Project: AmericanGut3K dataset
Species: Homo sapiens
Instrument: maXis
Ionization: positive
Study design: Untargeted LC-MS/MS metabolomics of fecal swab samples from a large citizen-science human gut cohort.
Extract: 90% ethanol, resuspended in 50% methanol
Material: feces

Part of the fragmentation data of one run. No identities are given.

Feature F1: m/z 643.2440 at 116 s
(643.2396 100),
(641.4957 4),
(641.0153 5),
(622.0399 9),
(602.0112 10),
(577.1533 5),
(562.4994 5),
(562.4008 6),
(539.1704 5),
(464.1906 5),
(423.1505 5),
(407.1030 5),
(384.1433 5),
(370.0838 6),
(370.0412 6),
(330.1021 23),
(301.0833 6),
(292.0831 6),
(240.0746 5),
(175.0391 5),
(164.0216 5),
(160.0370 4)

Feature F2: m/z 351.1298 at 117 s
(349.1797 5),
(347.1826 7),
(330.1084 5),
(308.3305 7),
(305.0469 5),
(293.0923 9),
(292.0906 12),
(265.1091 8),
(265.0305 5),
(264.0962 45),
(220.1119 11),
(211.0438 6),
(202.0924 5),
(194.0977 18),
(193.0960 100),
(177.0643 5),
(176.0711 48),
(149.0746 7),
(148.0744 46),
(120.0759 7),
(106.0639 37),
(81.0308 8)

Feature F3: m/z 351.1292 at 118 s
(351.1281 6),
(349.1808 3),
(339.1106 4),
(330.1165 3),
(330.0954 3),
(317.0786 3),
(292.0924 14),
(289.1306 3),
(265.0996 3),
(264.0977 18),
(220.0727 3),
(194.1190 3),
(194.0973 10),
(193.0961 100),
(176.0695 21),
(149.0834 3),
(148.0757 56),
(136.0638 3),
(133.0611 6),
(120.0769 7),
(106.0664 16),
(99.0803 4)

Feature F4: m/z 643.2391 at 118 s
(643.2444 100),
(641.7369 6),
(640.2503 5),
(626.2511 5),
(602.0107 4),
(587.5321 4),
(557.0227 4),
(523.1926 4),
(470.9705 3),
(431.0759 4),
(425.0599 4),
(423.1425 5),
(389.1566 4),
(333.9643 5),
(330.1038 31),
(321.0998 14),
(300.1018 5),
(270.0908 4),
(261.0855 3),
(259.0461 4),
(249.0114 5),
(243.0852 4)

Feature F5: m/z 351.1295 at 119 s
(349.1877 4),
(331.1107 3),
(330.1097 4),
(318.0995 2),
(292.0904 25),
(289.3076 3),
(264.0952 32),
(220.1073 7),
(219.0705 3),
(194.1008 15),
(193.0961 100),
(178.2013 3),
(177.0726 6),
(176.0691 38),
(149.0759 5),
(148.0757 50),
(140.9890 3),
(140.0689 3),
(140.0477 2),
(129.0642 4),
(106.0640 43),
(104.0440 3)

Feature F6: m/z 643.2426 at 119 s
(643.2448 100),
(641.0157 7),
(640.7288 4),
(595.9100 2),
(583.2602 3),
(583.2196 3),
(540.1489 2),
(523.1862 4),
(482.2065 4),
(426.1120 3),
(390.0844 2),
(381.0408 2),
(330.1103 11),
(322.0195 2),
(300.0971 4),
(264.8591 2),
(247.9300 3),
(188.0339 3),
(185.0296 3),
(167.0245 3),
(157.0158 3),
(84.0432 3)

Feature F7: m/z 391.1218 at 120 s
(373.1075 17),
(366.0788 9),
(363.1022 18),
(360.9984 8),
(351.1865 8),
(348.1405 15),
(347.1335 79),
(335.0974 13),
(329.1232 100),
(319.1347 17),
(301.1224 9),
(267.7076 7),
(259.0633 42),
(252.0104 8),
(250.0380 9),
(248.0961 7),
(241.0521 11),
(215.0764 12),
(213.0306 11),
(137.0328 7),
(111.0510 7),
(95.0844 7)

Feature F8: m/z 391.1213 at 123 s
(375.0932 9),
(373.1068 13),
(363.0996 16),
(347.1289 54),
(345.1162 15),
(335.0991 19),
(330.1226 19),
(329.1234 100),
(321.0912 10),
(317.0912 13),
(301.1245 10),
(260.0672 8),
(259.0678 12),
(251.0774 9),
(249.0503 19),
(241.0525 20),
(240.9244 9),
(231.0406 9),
(176.0959 9),
(148.0674 8),
(142.0270 11),
(99.0063 8)

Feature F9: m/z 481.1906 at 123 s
(481.1885 100),
(479.1805 13),
(478.9953 8),
(426.0324 10),
(407.0904 18),
(394.0564 8),
(374.4441 8),
(317.0609 10),
(281.9388 7),
(273.9665 10),
(263.0100 7),
(240.0798 6),
(231.0714 12),
(224.8404 7),
(215.0231 7),
(209.0840 9),
(208.0069 7),
(202.9937 8),
(189.0028 7),
(161.0813 10),
(144.0707 10),
(132.0619 7)

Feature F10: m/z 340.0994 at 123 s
(340.0992 100),
(323.0738 11),
(317.0605 10),
(294.9814 8),
(294.0980 14),
(292.0914 7),
(279.0804 10),
(277.0665 8),
(260.8661 7),
(240.0781 9),
(223.0177 45),
(222.9881 10),
(205.0579 7),
(180.0143 19),
(176.0370 7),
(168.0574 8),
(148.0412 38),
(146.0820 12),
(108.0020 9),
(107.0478 7),
(106.9967 27),
(106.0635 8)

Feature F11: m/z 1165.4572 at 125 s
(1025.3785 9),
(985.4028 12),
(765.2978 27),
(646.0945 9),
(603.2609 12),
(603.2036 11),
(546.2096 11),
(545.2061 21),
(488.5803 9),
(441.2020 13),
(394.0919 12),
(385.1546 9),
(384.1424 9),
(383.1570 56),
(325.1189 17),
(222.1071 12),
(221.1015 100),
(204.0964 18),
(203.0912 65),
(185.0791 27),
(163.0699 10),
(143.0694 77)

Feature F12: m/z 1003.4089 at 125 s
(845.3660 5),
(811.3228 6),
(766.3196 6),
(604.2535 10),
(603.2548 18),
(484.0774 6),
(442.2025 9),
(441.1918 40),
(417.1092 6),
(384.1565 5),
(383.1606 48),
(325.1128 7),
(283.9955 7),
(221.1022 100),
(204.0933 6),
(203.0909 26),
(185.0791 16),
(145.0538 7),
(144.0730 11),
(143.0696 43),
(98.0290 7),
(97.0310 15)

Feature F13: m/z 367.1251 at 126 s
(350.1330 5),
(333.0554 6),
(292.0878 5),
(291.0299 5),
(265.0992 8),
(264.0932 15),
(240.0521 7),
(232.0533 7),
(221.1120 5),
(210.0888 13),
(209.0910 100),
(192.0639 70),
(190.0154 6),
(165.0718 5),
(164.0692 65),
(147.1140 7),
(143.0095 5),
(133.0635 7),
(118.0640 6),
(106.0644 51),
(102.0534 8)

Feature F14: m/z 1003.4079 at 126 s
(695.6119 6),
(603.2469 7),
(442.1899 7),
(441.1958 26),
(384.1605 12),
(383.1548 59),
(383.1102 6),
(279.1437 10),
(279.1005 6),
(222.1057 9),
(221.1016 100),
(203.0919 66),
(185.0817 25),
(173.0815 6),
(163.0605 14),
(155.0694 6),
(145.0493 14),
(144.0749 14),
(143.0706 70),
(127.0377 6),
(113.0593 11),
(97.0266 7)

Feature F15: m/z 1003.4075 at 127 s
(797.2438 4),
(766.3047 4),
(604.2534 6),
(603.2507 10),
(546.2092 6),
(545.2116 7),
(441.1948 37),
(384.1527 9),
(383.1550 54),
(347.1277 4),
(279.1351 6),
(222.0992 5),
(221.1001 96),
(204.0932 6),
(203.0901 60),
(185.0812 25),
(163.0572 5),
(145.0494 6),
(143.0689 100),
(127.0418 7),
(97.0276 11),
(85.0289 5)

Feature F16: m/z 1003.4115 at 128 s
(604.2516 3),
(603.2493 16),
(545.2097 7),
(442.1984 4),
(441.1993 33),
(385.1457 4),
(384.1582 11),
(383.1545 75),
(347.1443 4),
(279.1408 11),
(222.1018 14),
(221.1015 100),
(204.0924 9),
(203.0912 57),
(185.0810 18),
(155.0713 4),
(145.0457 6),
(144.0731 6),
(143.0690 85),
(127.0370 7),
(113.0558 4),
(98.0308 4)

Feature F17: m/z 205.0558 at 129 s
(192.0613 8),
(189.0682 6),
(188.0691 100),
(187.9217 7),
(178.0704 21),
(177.0623 8),
(170.0601 9),
(160.0786 6),
(160.0407 5),
(157.9905 6),
(152.0131 8),
(151.0356 8),
(149.0386 10),
(146.0571 41),
(145.0618 7),
(144.0849 6),
(143.0723 9),
(142.0271 5),
(131.0700 9),
(119.0590 7),
(115.0548 8),
(113.9596 8)

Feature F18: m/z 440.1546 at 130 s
(440.1562 100),
(438.1953 6),
(410.1101 15),
(399.0921 7),
(381.1028 6),
(330.0943 8),
(301.0882 12),
(299.2009 6),
(292.0871 10),
(259.0466 8),
(249.0840 10),
(244.0494 11),
(240.0777 18),
(230.0947 6),
(225.0437 6),
(211.0315 6),
(201.0073 6),
(196.0493 6),
(193.0981 6),
(185.0804 6),
(173.0514 10),
(163.0284 7)

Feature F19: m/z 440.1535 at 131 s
(440.1592 100),
(423.1298 6),
(379.0822 4),
(377.1189 4),
(351.1286 4),
(330.1090 10),
(326.7619 4),
(319.0748 5),
(312.0954 7),
(264.1001 3),
(259.0439 6),
(249.0848 4),
(240.0780 7),
(237.0240 4),
(231.1843 6),
(217.0380 5),
(193.0484 7),
(175.0389 4),
(155.0698 4),
(148.0395 5),
(132.0672 4),
(97.0261 4)

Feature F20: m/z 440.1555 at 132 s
(440.1548 100),
(350.1193 17),
(337.0816 17),
(335.0099 9),
(330.1044 15),
(319.0665 14),
(300.0959 7),
(277.0514 7),
(249.9738 10),
(240.0774 27),
(229.0336 8),
(216.0268 7),
(189.0649 10),
(186.0834 9),
(185.0776 12),
(172.1342 13),
(167.0139 9),
(143.0692 11),
(142.0580 9),
(134.0270 9),
(97.0263 9),
(83.0468 7)

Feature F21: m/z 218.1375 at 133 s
(218.1401 100),
(216.1224 4),
(194.9398 3),
(172.1296 12),
(158.1192 22),
(154.0789 5),
(135.0446 4),
(121.1007 2)

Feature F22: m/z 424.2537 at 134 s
(173.1358 11),
(172.1322 100),
(154.1215 15),
(137.0943 5)

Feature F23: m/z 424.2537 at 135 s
(173.1360 13),
(172.1320 100),
(155.1241 2),
(154.1218 13),
(137.0947 6)

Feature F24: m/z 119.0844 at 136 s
(119.0842 100),
(117.0707 8),
(96.0051 5),
(91.0532 46)

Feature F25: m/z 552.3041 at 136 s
(550.2015 11),
(400.2142 5),
(381.1777 47),
(350.1194 5),
(337.1893 14),
(320.1247 4),
(319.1767 14),
(318.1665 5),
(276.1418 5),
(248.1421 5),
(195.1122 31),
(178.0843 12),
(173.1344 29),
(172.1319 100),
(159.0466 4),
(154.1203 34),
(150.0883 6),
(148.0689 4),
(143.0757 6),
(138.0971 5),
(137.0936 12),
(99.0908 21)

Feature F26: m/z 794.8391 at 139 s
(794.8416 50),
(731.3843 9),
(657.9620 4),
(653.7994 6),
(652.7943 17),
(626.7704 5),
(569.3083 4),
(528.8738 6),
(528.8004 5),
(524.8772 4),
(467.7927 8),
(414.4122 5),
(398.9797 4),
(398.9330 5),
(365.8961 5),
(343.8918 5),
(201.0646 5),
(173.1324 8),
(172.1318 100),
(166.8612 5),
(154.1209 8),
(137.0984 9)

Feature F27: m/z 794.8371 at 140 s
(794.8372 100),
(787.8463 6),
(786.8699 11),
(757.3000 6),
(731.3875 9),
(730.8851 22),
(673.3602 5),
(652.7924 21),
(634.7751 9),
(615.7526 7),
(584.8324 9),
(528.8717 24),
(524.8754 5),
(500.8285 7),
(498.8242 8),
(414.9082 7),
(403.1505 6),
(297.8781 6),
(173.1366 12),
(172.1324 98),
(161.0463 5),
(154.1226 9)

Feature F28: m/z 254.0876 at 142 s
(254.0855 77),
(239.1517 4),
(237.0536 11),
(236.0298 4),
(221.0458 9),
(220.0531 4),
(219.0496 100),
(201.0423 7),
(193.0670 4),
(165.0021 12),
(149.0416 5),
(148.0416 61),
(147.9888 3),
(146.9919 48),
(131.0152 27),
(120.9918 4),
(118.9975 19),
(103.0340 4),
(102.0358 11),
(101.0588 33),
(85.0101 10),
(83.0484 13)

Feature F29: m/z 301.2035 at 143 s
(285.1829 3),
(284.1786 13),
(283.1739 100),
(239.1450 4),
(221.1414 3),
(195.1205 2),
(177.1123 18),
(133.0853 39),
(89.0589 31)

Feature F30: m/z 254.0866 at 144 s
(238.0416 9),
(237.2733 7),
(220.0486 14),
(219.0519 71),
(218.9917 9),
(201.0392 5),
(194.1175 7),
(175.0635 6),
(165.0022 7),
(153.0877 6),
(149.0400 12),
(148.9883 6),
(148.0422 96),
(146.9923 100),
(131.0145 22),
(130.0299 6),
(121.0129 7),
(120.9910 7),
(118.9980 45),
(113.0067 6),
(101.0588 36),
(83.0485 7)

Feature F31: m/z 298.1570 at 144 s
(283.1748 100),
(265.1670 3),
(255.9159 2),
(251.1436 8),
(250.1828 3),
(239.1473 5),
(235.1161 4),
(195.1213 8),
(177.1100 26),
(175.1829 3),
(175.0941 5),
(165.1144 2),
(163.0962 2),
(147.0616 5),
(133.0852 58),
(131.0684 9),
(104.0412 2),
(103.0766 6),
(103.0373 50),
(89.0583 53),
(87.0440 14),
(77.0632 3)

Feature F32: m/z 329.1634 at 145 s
(329.1610 5),
(327.1290 6),
(312.1369 4),
(311.1337 59),
(267.1331 5),
(266.1323 18),
(265.1275 100),
(261.0023 4),
(235.1171 16),
(209.1016 18),
(207.1247 8),
(205.0586 4),
(191.0892 27),
(175.0967 4),
(163.0948 11),
(147.0634 28),
(133.0840 8),
(119.0732 5),
(104.0438 11),
(103.0735 16),
(103.0379 70),
(87.0405 8)

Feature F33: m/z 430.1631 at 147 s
(327.1370 6),
(306.1521 8),
(306.1208 6),
(305.1484 100),
(292.3350 4),
(288.1384 8),
(287.1381 21),
(287.1042 6),
(285.0701 7),
(265.0199 4),
(245.1277 21),
(194.9558 4),
(189.1242 4),
(182.0808 56),
(173.0926 4),
(165.0712 10),
(164.0711 43),
(150.0473 5),
(136.0777 12),
(135.1176 4),
(124.0752 6),
(124.0636 5)

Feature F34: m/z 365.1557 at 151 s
(365.1560 67),
(363.1602 100),
(358.0045 2),
(356.6506 2),
(347.0966 2),
(318.1796 2),
(306.1619 10),
(305.1589 17),
(240.1218 2),
(233.0666 3),
(207.0569 4),
(183.0854 2),
(179.0786 4),
(168.0638 3),
(106.0661 3)

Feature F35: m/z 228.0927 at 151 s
(220.1084 29),
(209.0917 24),
(192.1106 37),
(192.0639 17),
(183.0751 11),
(179.0803 10),
(176.0886 11),
(175.0858 47),
(171.0836 12),
(165.0699 12),
(164.0711 18),
(160.0423 100),
(157.0752 15),
(147.0900 19),
(146.0608 16),
(132.0797 38),
(118.0640 10),
(115.0205 41),
(114.0362 32),
(106.0637 60),
(87.0539 27),
(87.0264 55)

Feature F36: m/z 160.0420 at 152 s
(160.0427 100),
(153.9520 6),
(144.0595 7),
(141.8907 7),
(126.9667 8),
(125.9670 12),
(117.9590 7),
(114.9706 5),
(114.0365 38),
(113.9619 7),
(113.0408 6),
(87.0245 5),
(78.9493 8)

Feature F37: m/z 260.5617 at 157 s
(231.0739 46),
(208.0187 42),
(204.0542 69),
(191.0683 47),
(190.0182 54),
(177.0705 92),
(173.0838 45),
(171.0066 68),
(170.0204 58),
(163.0381 45),
(160.0365 54),
(157.0779 100),
(155.0665 54),
(147.0926 69),
(145.0274 54),
(142.0254 48),
(132.0773 71),
(132.0460 44),
(125.0020 86),
(116.0556 56),
(115.0156 50),
(75.0251 92)

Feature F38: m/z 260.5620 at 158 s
(231.0400 50),
(221.0515 43),
(206.0440 43),
(204.0551 64),
(201.1377 43),
(195.0818 37),
(190.0146 41),
(178.0451 46),
(177.0681 100),
(160.0417 100),
(157.0739 61),
(147.0907 70),
(143.0134 72),
(142.0301 86),
(132.0799 63),
(127.0172 43),
(125.0025 59),
(118.0642 54),
(116.0657 59),
(115.0215 44),
(106.0620 37),
(75.0259 97)

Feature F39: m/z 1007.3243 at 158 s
(526.1567 6),
(484.1702 8),
(483.1732 24),
(482.1697 100),
(438.1820 6),
(350.1156 8),
(325.1388 9),
(324.1378 40),
(307.1128 13),
(292.0907 3),
(279.1166 3),
(264.0977 3),
(248.1041 4),
(220.1077 4),
(191.0849 6),
(189.0686 2),
(175.0861 5),
(174.0578 8)

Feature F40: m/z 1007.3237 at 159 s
(526.1942 4),
(526.1572 4),
(484.1766 7),
(483.1733 27),
(482.1697 100),
(439.1862 4),
(438.1782 6),
(410.1850 5),
(351.1138 4),
(350.1171 14),
(326.1340 5),
(325.1392 11),
(324.1367 79),
(307.1106 10),
(279.1123 4),
(264.0993 4),
(248.1024 7),
(220.1073 6),
(191.0850 6),
(175.0852 6),
(174.0570 15),
(106.0645 4)

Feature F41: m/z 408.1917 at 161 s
(408.1923 100),
(351.1922 3),
(350.1841 9),
(349.1833 54),
(324.1371 12),
(175.0839 3),
(174.0563 3),
(128.0496 3),
(106.0644 5)

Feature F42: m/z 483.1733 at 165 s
(483.1731 21),
(438.1803 15),
(350.1155 19),
(326.1355 6),
(325.1408 18),
(324.1369 100),
(307.1104 26),
(292.0918 6),
(279.1163 8),
(264.0971 7),
(261.1045 5),
(248.1030 12),
(220.1073 11),
(191.0846 15),
(189.0690 9),
(175.0858 15),
(174.0575 33),
(160.0423 11),
(151.0866 6),
(147.0910 10),
(128.0521 13),
(106.0640 28)

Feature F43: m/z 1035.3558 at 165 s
(555.1964 6),
(554.1917 17),
(510.1992 6),
(484.1709 5),
(483.1726 26),
(482.1713 100),
(466.2084 3),
(438.2155 3),
(438.1840 5),
(351.1184 2),
(350.1159 11),
(326.1342 3),
(325.1412 6),
(324.1370 54),
(308.1138 3),
(307.1106 14),
(279.1165 5),
(248.1028 3),
(220.1082 4),
(191.0835 6),
(175.0862 4),
(174.0585 6)

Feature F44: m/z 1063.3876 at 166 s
(555.1931 5),
(554.1945 9),
(512.1960 10),
(511.2056 25),
(510.1998 100),
(482.1734 4),
(468.2070 3),
(467.2215 3),
(466.2108 22),
(448.2039 6),
(439.2189 3),
(438.2170 12),
(350.1174 6),
(325.1389 10),
(324.1367 49),
(307.1099 13),
(279.1122 4),
(276.1352 13),
(248.1389 9),
(191.0894 3),
(175.0848 5),
(174.0575 10)

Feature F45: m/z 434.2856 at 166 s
(434.2839 2),
(432.2804 32),
(417.2594 5),
(416.2565 20),
(415.2533 100),
(371.2272 3),
(327.1997 3),
(309.1906 2),
(265.1641 3),
(221.1375 7),
(178.1146 2),
(177.1112 20),
(134.0881 3),
(133.0850 37),
(89.0591 35)

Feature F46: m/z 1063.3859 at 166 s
(555.1984 4),
(554.1917 16),
(512.2062 6),
(511.2053 20),
(510.2024 100),
(466.2103 30),
(448.2015 9),
(438.2161 22),
(350.1155 12),
(325.1400 12),
(324.1366 64),
(307.1109 11),
(279.1133 5),
(276.1355 14),
(248.1376 13),
(246.1594 4),
(191.0836 6),
(175.0858 6),
(174.0578 8),
(117.1012 5),
(106.0639 4),
(99.0905 5)

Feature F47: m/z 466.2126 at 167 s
(466.2105 88),
(464.1466 9),
(454.2008 10),
(453.2017 10),
(409.1732 8),
(350.1169 11),
(337.0887 11),
(325.1392 13),
(324.1354 100),
(307.1107 26),
(279.1151 11),
(276.1328 29),
(251.0812 16),
(249.0424 16),
(248.1400 34),
(227.1033 40),
(216.0801 13),
(189.0672 9),
(160.0412 22),
(147.0901 8),
(117.1010 20),
(106.0637 45)

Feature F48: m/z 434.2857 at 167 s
(432.2797 36),
(417.2581 5),
(416.2568 22),
(415.2533 100),
(371.2269 4),
(327.1998 3),
(283.1745 2),
(265.1621 2),
(221.1374 7),
(178.1145 2),
(177.1115 21),
(134.0874 3),
(133.0853 39),
(90.0624 2),
(89.0590 36)

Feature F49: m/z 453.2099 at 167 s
(453.2119 23),
(451.2147 100),
(393.2105 12)

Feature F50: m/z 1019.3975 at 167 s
(1019.4037 3),
(512.2062 5),
(511.2049 25),
(510.2017 100),
(510.1311 3),
(467.2169 5),
(466.2090 19),
(448.1972 5),
(439.2283 5),
(438.2159 14),
(350.1157 10),
(325.1427 7),
(324.1365 61),
(307.1092 12),
(277.1371 3),
(276.1331 11),
(248.1382 7),
(175.0866 5),
(174.0583 6),
(147.0911 3),
(117.1014 3),
(99.0910 4)

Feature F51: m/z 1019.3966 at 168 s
(512.2034 11),
(511.2054 30),
(510.2015 100),
(467.2147 8),
(466.2116 25),
(448.2035 6),
(439.2191 4),
(438.2139 19),
(350.1143 7),
(325.1402 14),
(324.1376 61),
(307.1105 12),
(279.1155 4),
(276.1337 18),
(262.0886 3),
(261.1051 3),
(248.1387 8),
(191.0843 6),
(189.0684 4),
(175.0858 3),
(174.0581 12),
(117.1016 5)

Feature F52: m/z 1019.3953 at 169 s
(512.1987 7),
(511.2033 24),
(510.2017 100),
(508.1890 3),
(467.2142 5),
(466.2124 16),
(448.2019 4),
(439.2170 4),
(438.2159 14),
(350.1148 8),
(325.1414 11),
(324.1360 52),
(307.1115 10),
(279.1126 4),
(276.1329 9),
(248.1419 6),
(191.0834 4),
(175.0858 3),
(174.0560 5),
(151.0873 3),
(117.1024 3),
(99.0905 5)

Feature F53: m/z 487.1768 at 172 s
(487.1761 100),
(485.2831 11),
(484.2719 50),
(470.2276 5),
(467.1724 7),
(443.7277 5),
(430.1732 9),
(429.1719 23),
(409.1704 7),
(326.1422 14),
(325.1316 6),
(317.1617 4),
(308.1242 6),
(264.1018 12),
(249.1204 6),
(212.0764 6),
(193.0835 5),
(184.0760 5),
(147.0663 6),
(132.0428 5),
(106.0670 5),
(99.0906 5)

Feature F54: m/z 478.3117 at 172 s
(478.3110 3),
(476.3063 55),
(461.2865 5),
(460.2829 25),
(459.2800 100),
(415.2532 4),
(371.2272 3),
(309.1906 2),
(265.1648 4),
(249.1158 2),
(221.1374 7),
(177.1114 22),
(134.0887 3),
(133.0850 43),
(89.0590 38),
(87.0440 2)

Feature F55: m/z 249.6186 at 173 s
(234.0642 4),
(233.0694 44),
(227.1037 100),
(208.0567 9),
(207.0790 4),
(207.0521 24),
(205.0905 45),
(196.0775 5),
(189.0424 17),
(183.0794 30),
(181.0375 14),
(174.0750 9),
(167.1095 4),
(163.0277 16),
(161.0643 49),
(159.1488 4),
(152.0627 4),
(145.0153 27),
(132.0567 4),
(126.0457 4),
(113.0345 4),
(89.0587 6)

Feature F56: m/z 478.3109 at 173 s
(478.3106 3),
(476.3065 58),
(461.2848 5),
(460.2835 25),
(459.2801 100),
(415.2557 4),
(371.2256 3),
(309.1901 2),
(265.1637 4),
(221.1371 8),
(177.1113 22),
(134.0887 2),
(133.0851 38),
(89.0590 34),
(87.0435 2)

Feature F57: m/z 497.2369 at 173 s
(497.2372 33),
(495.2419 100),
(438.2385 3),
(437.2376 13)

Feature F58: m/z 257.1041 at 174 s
(257.1075 82),
(248.0285 29),
(212.0865 22),
(205.0890 57),
(205.0167 30),
(204.0635 29),
(203.0777 41),
(196.0816 39),
(183.0763 100),
(182.0595 56),
(182.0257 21),
(177.0447 21),
(174.0704 21),
(161.0440 37),
(160.0450 36),
(152.0592 47),
(147.0391 54),
(145.0556 31),
(138.0343 27),
(126.0398 41),
(125.0244 22),
(117.0386 31)

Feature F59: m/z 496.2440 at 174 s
(496.2444 100),
(438.2412 10),
(437.2350 49)

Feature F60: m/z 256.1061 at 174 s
(256.1068 100),
(227.1017 27),
(225.0905 10),
(223.0299 10),
(218.0973 10),
(207.0508 8),
(193.0150 6),
(183.0793 11),
(181.0605 8),
(175.0716 8),
(163.0307 10),
(161.0597 7),
(160.9853 7),
(160.0451 16),
(159.0365 7),
(152.0604 8),
(148.0568 10),
(147.0382 10),
(146.0422 24),
(89.0586 12),
(87.0240 8),
(80.9428 10)

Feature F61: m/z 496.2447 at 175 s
(496.2440 100),
(438.2402 10),
(437.2362 56)

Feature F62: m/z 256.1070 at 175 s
(256.1055 100),
(239.1428 15),
(233.0691 7),
(227.1007 14),
(207.0555 14),
(205.0883 22),
(204.0727 7),
(187.0818 8),
(183.0784 11),
(177.0492 9),
(174.0687 33),
(163.0247 10),
(161.0648 15),
(159.0481 17),
(152.0590 7),
(150.8944 6),
(146.0383 16),
(139.0521 26),
(132.9940 9),
(132.0249 8),
(112.0281 9),
(89.0552 6)

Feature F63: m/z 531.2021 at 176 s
(531.2026 100),
(528.2806 2),
(528.1913 2),
(512.1907 3),
(511.1979 4),
(499.1725 1),
(491.1952 1),
(475.2071 2),
(474.2031 9),
(473.4026 1),
(473.1965 35),
(451.2614 1),
(429.1670 2),
(385.2176 1),
(361.1487 1),
(309.1064 1),
(252.9655 1),
(246.0938 1),
(243.1170 2),
(233.0620 2),
(209.0750 2),
(195.0575 3)
